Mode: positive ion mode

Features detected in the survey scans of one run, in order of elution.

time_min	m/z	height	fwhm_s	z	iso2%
17.38	492.445	1.8e1	4	-	-
17.39	614.552	4.9e1	5	-	-
17.39	553.546	4.4e1	14	-	-
17.39	433.336	2.0e1	5	-	-
17.39	493.451	1.6e1	5	-	-
17.39	575.519	3.8e1	7	-	-
17.39	182.192	3.2e1	14	-	-
17.39	518.464	2.5e1	3	-	-
17.39	673.885	2.1e1	9	-	-
17.39	197.973	1.5e1	4	-	-
17.40	617.575	5.1e1	15	-	-
17.40	718.715	3.9e1	7	1	-
17.40	679.692	3.4e1	8	-	-
17.40	508.927	2.2e1	9	-	-
17.40	625.524	2.0e1	6	-	-
17.40	812.801	1.7e1	5	-	-
17.40	559.369	1.3e1	5	-	-
17.41	595.581	4.7e1	5	-	-
17.41	647.632	4.1e1	2	-	-
17.41	558.490	3.7e1	4	-	-
17.41	708.728	3.3e1	6	-	-
17.41	823.535	3.3e1	7	-	-
17.41	689.684	3.0e1	5	-	-
17.41	687.647	2.8e1	5	-	-
17.41	702.858	2.7e1	5	-	-
17.41	523.494	2.4e1	6	-	-
17.41	584.507	2.4e1	4	-	-
17.41	573.498	2.3e1	4	-	-
17.41	355.281	2.1e1	8	-	-
17.41	304.296	1.7e1	5	-	-
17.41	414.267	1.2e1	3	-	-
17.42	522.498	5.2e1	16	-	-
17.42	628.573	4.6e1	8	-	-
17.42	706.719	4.1e1	5	-	-
17.42	498.496	3.2e1	8	-	-
17.42	731.726	2.5e1	6	-	-
17.42	301.162	2.1e1	6	-	-
17.42	717.709	1.8e1	4	-	-
17.43	273.165	5.5e1	4	-	-
17.43	215.123	4.2e1	11	-	-
17.43	615.561	3.7e1	4	-	-
17.43	639.556	3.6e1	7	-	-
17.43	766.726	2.8e1	6	-	-
17.43	537.898	2.0e1	4	-	-
17.43	391.291	1.1e1	4	-	-
17.44	704.691	5.6e1	5	-	-
17.44	589.537	4.9e1	36	-	-
17.44	455.310	4.4e1	15	-	-
17.44	556.588	2.3e1	4	-	-
17.44	365.891	1.4e1	3	-	-
17.45	548.511	5.4e1	13	-	-
17.45	649.645	4.5e1	6	-	-
17.45	520.481	3.5e1	13	-	-
17.45	673.640	3.0e1	4	-	-
17.45	304.972	2.8e1	4	-	-
17.45	773.811	2.5e1	6	-	-
17.45	414.272	1.7e1	3	-	-
17.45	647.623	4.6e1	7	-	-
17.45	527.534	2.6e1	10	-	-
17.45	655.584	2.4e1	3	-	-
17.45	511.504	2.3e1	5	-	-
17.45	768.707	1.3e1	4	-	-
17.46	574.528	5.4e1	28	-	-
17.46	614.557	4.6e1	9	-	-
17.46	229.141	4.0e1	9	-	-
17.46	102.091	1.6e1	6	-	-
17.46	497.483	1.3e1	3	-	-
17.47	1021.640	5.9e1	18	1	-
17.47	637.645	5.8e1	6	-	-
17.47	730.700	4.2e1	3	-	-
17.47	401.933	3.4e1	6	-	-
17.47	494.460	3.3e1	5	-	-
17.47	573.509	3.0e1	12	-	-
17.47	802.784	2.9e1	5	-	-
17.47	634.867	2.1e1	3	-	-
17.48	607.597	5.3e1	3	-	-
17.48	696.657	4.9e1	4	-	-
17.48	684.647	4.3e1	7	-	-
17.48	732.709	3.0e1	4	1	-
17.48	197.976	2.3e1	10	-	-
17.49	635.634	4.7e1	8	-	-
17.49	526.531	4.3e1	18	-	-
17.49	629.567	4.0e1	7	-	-
17.49	601.537	3.7e1	5	-	-
17.49	657.601	3.1e1	7	-	-
17.49	547.503	2.7e1	5	-	-
17.49	519.458	2.3e1	8	-	-
17.49	557.591	1.6e1	5	-	-
17.49	585.615	1.6e1	4	-	-
17.50	579.559	5.6e1	8	-	-
17.50	560.513	4.9e1	4	-	-
17.50	645.604	4.4e1	20	-	-
17.50	625.634	4.3e1	9	-	-
17.50	563.529	4.2e1	8	-	-
17.50	613.547	3.7e1	2	-	-
17.50	746.754	2.4e1	5	-	-
17.50	528.539	2.2e1	4	-	-
17.50	482.475	2.1e1	7	-	-
17.50	661.637	4.8e1	3	-	-
17.50	588.535	4.7e1	2	-	-
17.50	716.689	3.8e1	5	-	-
17.50	521.476	2.8e1	6	-	-
17.50	809.851	2.5e1	4	-	-
17.50	518.455	1.9e1	4	-	-
17.51	565.541	5.3e1	32	-	-
17.51	609.598	4.8e1	5	-	-
17.51	653.670	4.5e1	4	-	-
17.51	549.507	3.6e1	6	-	-
17.51	541.553	2.4e1	11	-	-
17.51	326.875	2.2e1	6	-	-
17.51	713.665	1.6e1	3	-	-
17.51	786.785	1.5e1	6	-	-
17.52	704.702	5.1e1	10	-	-
17.52	617.568	5.0e1	9	-	-
17.52	586.521	4.3e1	10	-	-
17.52	512.517	3.9e1	14	-	-
17.52	304.967	3.4e1	3	-	-
17.52	823.559	3.1e1	3	-	-
17.52	693.701	2.9e1	8	-	-
17.52	531.378	2.5e1	5	-	-
17.52	545.468	2.4e1	5	-	-
17.52	841.792	2.2e1	6	-	-
17.52	702.869	2.1e1	6	-	-
17.53	605.578	5.9e1	15	-	-
17.53	628.587	5.4e1	3	-	-
17.53	523.488	3.2e1	3	-	-
17.53	599.529	2.8e1	6	-	-
17.53	525.517	2.8e1	8	-	-
17.53	585.502	2.6e1	4	-	-
17.53	149.933	1.7e1	6	-	-
17.54	702.678	5.5e1	9	-	-
17.54	714.684	3.8e1	4	-	-
17.54	601.545	3.2e1	5	-	-
17.54	498.493	2.8e1	8	-	-
17.54	740.702	2.6e1	10	-	-
17.54	478.426	1.8e1	7	-	-
17.55	623.631	5.5e1	12	-	-
17.55	551.524	4.6e1	8	-	-
17.55	508.480	3.0e1	5	-	-
17.55	518.466	2.5e1	6	-	-
17.55	506.467	2.2e1	9	-	-
17.55	545.479	2.2e1	5	-	-
17.55	745.741	2.1e1	3	-	-
17.55	717.698	2.1e1	7	-	-
17.55	136.021	1.2e1	9	-	-
17.56	524.513	5.3e1	17	-	-
17.56	649.636	4.4e1	9	-	-
17.56	615.551	4.2e1	2	-	-
17.56	600.545	3.7e1	13	-	-
17.56	511.494	3.0e1	4	-	-
17.56	767.758	1.7e1	2	-	-
17.56	1223.770	1.6e1	4	-	-
17.56	493.447	1.4e1	4	-	-
17.56	534.491	4.4e1	6	-	-
17.56	700.663	4.2e1	4	-	-
17.56	628.572	4.1e1	4	-	-
17.56	539.528	3.6e1	13	-	-
17.56	520.474	3.0e1	5	-	-
17.56	528.550	2.7e1	8	-	-
17.56	542.557	2.5e1	2	-	-
17.56	484.480	2.1e1	10	-	-
17.56	555.574	2.1e1	7	-	-
17.56	494.467	1.9e1	5	-	-
17.56	124.086	1.7e1	11	-	-
17.56	569.834	1.5e1	5	-	-
17.56	365.885	1.2e1	8	-	-
17.57	522.487	4.1e1	4	-	-
17.57	186.151	2.9e1	7	-	-
17.57	657.610	2.4e1	10	-	-
17.57	530.468	2.2e1	6	-	-
17.57	517.439	1.9e1	4	-	-
17.58	674.660	4.6e1	3	-	-
17.58	514.519	2.2e1	5	-	-
17.58	630.760	1.6e1	4	-	-
17.58	500.517	1.2e1	6	-	-
17.59	591.562	5.6e1	19	-	-
17.59	623.619	4.9e1	3	-	-
17.59	633.610	4.8e1	8	-	-
17.59	182.191	3.5e1	11	-	-
17.59	693.683	3.0e1	4	-	-
17.59	338.342	2.9e1	6	-	-
17.59	719.708	2.5e1	6	-	-
17.59	701.674	1.9e1	3	-	-
17.59	393.298	1.5e1	4	-	-
17.60	171.186	5.2e1	4	-	-
17.60	609.608	4.7e1	6	-	-
17.60	102.127	3.9e1	37	-	-
17.60	597.606	2.9e1	3	-	-
17.60	730.707	2.5e1	4	-	-
17.61	548.519	4.9e1	4	-	-
17.61	105.955	4.3e1	4	-	-
17.61	698.636	3.3e1	4	-	-
17.61	508.933	2.4e1	7	-	-
17.61	100.112	2.4e1	3	-	-
17.61	421.329	1.7e1	3	-	-
17.61	129.988	5.1e1	72	-	-
17.61	215.126	3.5e1	9	-	-
17.61	326.879	3.5e1	5	-	-
17.61	705.822	3.0e1	7	-	-
17.61	555.563	2.7e1	12	-	-
17.61	773.803	2.6e1	13	-	-
17.61	496.484	2.5e1	6	-	-
17.61	847.666	1.5e1	8	-	-
17.62	722.921	2.0e1	8	-	-
17.62	571.489	2.0e1	2	-	-
17.62	592.804	1.8e1	5	-	-
17.62	722.408	1.7e1	4	-	-
17.63	718.683	4.4e1	7	-	-
17.63	530.834	3.6e1	6	-	-
17.63	569.573	2.8e1	4	-	-
17.63	907.814	2.4e1	10	-	-
17.63	612.526	2.4e1	4	-	-
17.64	690.672	5.7e1	3	-	-
17.64	537.909	5.4e1	12	-	-
17.64	401.937	5.1e1	9	-	-
17.64	581.582	4.5e1	3	-	-
17.64	677.683	3.1e1	8	-	-
17.64	1285.763	2.6e1	3	-	-
17.64	197.971	2.2e1	7	-	-
17.64	822.972	1.4e1	3	-	-
17.65	688.659	5.0e1	5	-	-
17.65	1149.802	4.1e1	3	-	-
17.65	1278.700	3.5e1	7	-	-
17.65	558.496	2.4e1	8	-	-
17.65	525.508	2.1e1	11	-	-
17.66	938.770	5.4e1	4	-	-
17.66	635.620	4.6e1	8	-	-
17.66	686.653	4.5e1	8	-	-
17.66	666.820	4.4e1	6	-	-
17.66	615.563	3.3e1	5	-	-
17.66	977.775	3.0e1	2	-	-
17.66	1075.764	2.2e1	6	-	-
17.66	677.566	1.9e1	7	-	-
17.66	840.842	1.8e1	4	-	-
17.67	666.667	5.9e1	5	-	-
17.67	822.519	5.9e1	6	-	-
17.67	877.847	5.8e1	11	-	-
17.67	1081.813	4.6e1	3	-	-
17.67	1221.738	4.1e1	10	1	-
17.67	1217.766	3.9e1	3	-	-
17.67	601.547	3.3e1	5	-	-
17.67	553.544	2.9e1	4	-	-
17.67	1279.707	2.4e1	8	-	-
17.67	1518.712	2.1e1	4	-	-
17.67	462.854	2.0e1	3	-	-
17.67	1058.760	2.0e1	8	-	-
17.68	1210.714	4.7e1	5	-	-
17.68	1013.817	4.2e1	9	-	-
17.68	1382.714	3.8e1	5	-	-
17.68	581.571	3.7e1	3	-	-
17.68	1007.755	2.0e1	6	-	-
17.68	1550.657	2.0e1	4	-	-
17.68	556.567	1.8e1	3	-	-
17.68	543.460	1.6e1	3	-	-
17.69	664.669	5.9e1	5	-	-
17.69	1314.745	4.4e1	8	-	-
17.69	682.645	3.9e1	8	-	-
17.69	539.540	3.1e1	6	-	-
17.69	1181.737	3.0e1	9	-	-
17.70	605.567	5.4e1	8	3	-
17.70	666.805	5.1e1	8	-	-
17.70	1382.744	4.8e1	5	-	-
17.70	1074.732	4.6e1	8	-	-
17.70	651.649	4.4e1	5	-	-
17.70	1346.699	3.1e1	5	-	-
17.70	841.805	3.1e1	9	-	-
17.70	650.847	2.2e1	6	-	-
17.70	1126.754	2.2e1	3	-	-
17.70	1586.672	1.9e1	4	-	-
17.71	1246.751	5.9e1	3	-	-
17.71	870.772	5.3e1	9	-	-
17.71	536.511	5.1e1	9	-	-
17.71	609.457	4.7e1	4	-	-
17.71	413.260	3.6e1	5	-	-
17.71	526.520	3.6e1	4	-	-
17.71	575.535	3.4e1	6	-	-
17.71	584.597	2.9e1	6	-	-
17.71	1414.672	2.7e1	9	-	-
17.71	294.937	2.7e1	9	-	-
17.71	537.500	2.5e1	6	-	-
17.71	518.471	2.2e1	10	-	-
17.71	738.682	1.9e1	5	-	-
17.71	787.831	1.6e1	4	-	-
17.71	1693.705	1.5e1	4	-	-
17.72	1006.762	4.6e1	7	-	-
17.72	628.582	3.9e1	4	-	-
17.72	560.508	3.5e1	10	-	-
17.72	744.709	2.6e1	4	-	-
17.72	1204.714	1.7e1	5	-	-
17.72	593.569	5.5e1	10	-	-
17.72	704.693	5.3e1	10	-	-
17.72	621.609	4.9e1	6	-	-
17.72	647.614	4.0e1	5	-	-
17.72	1022.662	3.8e1	8	-	-
17.72	700.661	3.1e1	3	-	-
17.72	585.505	2.8e1	8	-	-
17.72	569.587	2.8e1	7	-	-
17.72	598.627	2.8e1	10	-	-
17.72	242.926	2.7e1	6	-	-
17.72	635.889	2.5e1	3	-	-
17.72	848.866	1.9e1	3	-	-
17.73	548.508	5.3e1	7	-	-
17.73	656.600	4.3e1	7	-	-
17.73	534.495	3.4e1	4	-	-
17.73	570.588	3.0e1	7	-	-
17.73	1285.757	2.8e1	5	-	-
17.73	1113.751	2.4e1	4	-	-
17.73	571.493	2.3e1	6	-	-
17.73	1043.802	2.3e1	9	-	-
17.73	558.503	2.2e1	5	-	-
17.73	717.720	1.8e1	4	-	-
17.73	1008.789	1.5e1	4	-	-
17.74	602.552	5.7e1	9	-	-
17.74	654.624	5.1e1	4	-	-
17.74	672.637	4.9e1	13	-	-
17.74	565.544	4.2e1	10	-	-
17.74	1081.783	3.8e1	3	-	-
17.74	526.529	3.7e1	4	-	-
17.74	563.521	3.3e1	5	-	-
17.74	587.533	3.0e1	5	-	-
17.74	726.660	2.6e1	4	-	-
17.74	710.657	2.3e1	5	-	-
17.74	902.735	2.0e1	5	-	-
17.74	545.483	1.7e1	5	-	-
17.74	854.801	1.7e1	4	-	-
17.75	607.586	5.9e1	9	-	-
17.75	550.533	5.8e1	5	-	-
17.75	538.529	5.6e1	7	-	-
17.75	945.834	5.3e1	5	-	-
17.75	574.535	4.3e1	4	-	-
17.75	631.591	3.8e1	9	-	-
17.75	598.602	3.8e1	4	-	-
17.75	522.501	3.5e1	6	-	-
17.75	909.792	3.2e1	9	-	-
17.75	600.531	2.8e1	4	-	-
17.75	1045.749	2.5e1	4	-	-
17.76	619.598	5.6e1	3	-	-
17.76	630.590	5.5e1	5	-	-
17.76	540.547	5.2e1	8	-	-
17.76	588.540	4.8e1	3	-	-
17.76	579.550	4.7e1	3	-	-
17.76	593.579	4.6e1	4	-	-
17.76	706.705	4.3e1	3	-	-
17.76	613.539	4.3e1	14	-	-
17.76	601.538	3.9e1	5	-	-
17.76	665.666	3.8e1	6	-	-
17.76	326.875	3.0e1	6	-	-
17.76	754.710	2.8e1	6	-	-
17.76	557.479	2.5e1	9	-	-
17.76	839.830	2.4e1	4	-	-
17.77	658.618	5.4e1	6	-	-
17.77	591.550	5.3e1	8	-	-
17.77	741.878	5.0e1	3	-	-
17.77	617.566	4.5e1	10	-	-
17.77	553.545	4.1e1	3	-	-
17.77	629.570	3.9e1	6	-	-
17.77	628.571	3.4e1	4	-	-
17.77	572.514	3.3e1	4	-	-
17.77	597.611	3.1e1	6	-	-
17.77	760.773	2.9e1	3	-	-
17.77	525.522	2.5e1	5	-	-
17.77	215.122	2.2e1	5	-	-
17.77	652.654	5.9e1	2	-	-
17.77	678.674	5.7e1	10	-	-
17.77	562.531	5.6e1	4	1	-
17.77	577.537	5.2e1	9	-	-
17.77	595.593	5.1e1	5	-	-
17.77	675.661	4.5e1	5	-	-
17.77	614.556	4.5e1	5	-	-
17.77	615.553	4.2e1	5	-	-
17.77	413.266	3.1e1	3	-	-
17.77	510.496	2.8e1	4	-	-
17.78	690.678	5.5e1	7	-	-
17.78	692.700	4.6e1	4	-	-
17.78	647.625	4.3e1	3	-	-
17.78	520.479	2.6e1	8	-	-
17.78	977.761	2.4e1	5	-	-
17.79	581.580	4.8e1	3	-	-
17.79	549.504	3.8e1	9	-	-
17.80	702.686	4.7e1	3	-	-
17.80	701.651	4.0e1	3	-	-
17.82	190.980	5.7e1	2	-	-
17.82	102.507	5.7e1	2	-	-
17.82	137.964	4.8e1	5	-	-
17.82	375.789	4.5e1	3	-	-
17.82	101.009	3.6e1	2	-	-
17.83	183.963	5.7e1	4	-	-
17.83	403.803	2.6e1	7	-	-
17.84	114.970	3.7e1	5	-	-
17.84	516.739	2.7e1	4	-	-
17.84	158.002	2.1e1	3	-	-
17.85	124.958	2.7e1	5	-	-
17.86	126.965	4.5e1	9	-	-
17.87	425.762	3.9e1	3	-	-
17.87	287.882	2.0e1	3	-	-
17.88	283.911	3.5e1	3	-	-
17.88	446.712	3.3e1	4	-	-
17.88	426.757	3.0e1	5	-	-
17.88	217.861	2.8e1	6	-	-
17.88	342.807	2.6e1	3	-	-
